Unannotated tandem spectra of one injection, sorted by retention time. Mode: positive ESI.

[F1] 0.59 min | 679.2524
337.104   44, 338.106   12, 365.136   100, 366.142   17

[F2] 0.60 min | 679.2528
337.104   42, 338.109   9, 365.136   100, 366.137   25

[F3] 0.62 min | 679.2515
337.103   53, 338.108   11, 365.135   100, 366.139   24

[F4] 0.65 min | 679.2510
337.103   54, 338.100   7, 365.135   100, 366.138   26

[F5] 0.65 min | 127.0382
79.050   4, 81.067   6, 84.960   20, 88.026   6, 102.970   7, 121.013   4, 127.037   100

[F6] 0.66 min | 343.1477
105.033   17, 106.036   6, 163.074   100, 164.077   13

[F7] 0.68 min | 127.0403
84.961   26, 100.074   6, 102.973   5, 120.017   7, 127.038   100

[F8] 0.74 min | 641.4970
149.060   64, 169.056   29, 179.003   50, 179.038   32, 185.949   43, 204.135   32, 238.040   29, 250.915   42, 271.013   28, 282.087   49, 285.044   37, 302.865   31, 320.881   32, 331.951   32, 334.092   47, 335.193   32, 337.106   33, 337.989   28, 365.136   31, 366.133   31, 380.900   28, 416.979   31, 423.092   32, 464.877   32, 471.944   29, 478.219   35, 518.002   61, 539.001   32, 539.837   33, 540.006   39, 542.026   39, 545.737   37, 547.076   31, 602.037   100, 617.983   31, 639.324   31

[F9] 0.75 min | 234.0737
83.083   27, 105.022   44, 137.093   28, 140.986   26, 147.012   28, 150.968   38, 162.028   53, 165.009   26, 192.036   27, 200.092   26, 204.988   26, 207.038   33, 211.950   36, 215.026   100, 215.966   26, 220.067   42

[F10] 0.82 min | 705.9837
83.059   4, 163.079   6, 253.020   5, 253.074   5, 296.976   5, 316.965   5, 337.105   9, 345.932   5, 348.090   7, 355.057   4, 365.137   100, 366.136   20, 389.197   4, 389.260   5, 392.877   4, 407.063   8, 411.081   6, 443.988   5, 446.930   5, 478.878   4, 497.128   7, 524.827   7, 541.068   5, 579.991   6, 582.020   6, 599.969   4, 602.023   6, 617.038   5, 620.094   5, 622.027   8, 640.997   5, 644.014   44, 645.017   9, 649.896   5, 659.571   5, 705.988   46

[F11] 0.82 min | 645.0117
149.060   100, 150.065   14, 154.911   12, 161.008   11, 221.971   12, 234.754   15, 256.932   8, 260.943   9, 269.128   12, 286.883   10, 287.111   11, 312.951   10, 315.121   40, 333.902   17, 334.116   17, 337.065   12, 337.105   43, 338.118   17, 365.106   11, 365.134   12, 375.989   15, 382.060   8, 386.045   10, 391.200   9, 407.075   11, 448.824   10, 469.113   9, 481.875   9, 519.914   15, 524.063   10, 575.958   9, 602.024   21, 603.026   9, 603.144   10, 641.497   24, 645.009   50

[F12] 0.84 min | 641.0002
105.024   16, 122.986   18, 145.958   16, 149.058   40, 209.980   17, 227.961   18, 246.922   31, 259.075   14, 264.922   30, 267.046   16, 267.158   17, 289.937   25, 309.949   20, 318.985   17, 322.915   25, 323.155   21, 330.938   16, 390.063   15, 391.094   34, 411.044   19, 417.082   15, 430.011   22, 436.997   18, 437.798   16, 459.987   18, 475.121   17, 475.976   20, 490.460   23, 538.005   19, 540.839   15, 543.245   17, 578.899   23, 595.307   18, 602.021   99, 603.027   26, 641.003   100

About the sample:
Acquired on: impact
Method: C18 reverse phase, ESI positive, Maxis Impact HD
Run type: blank
Project: Malawi Legume Study
Accession: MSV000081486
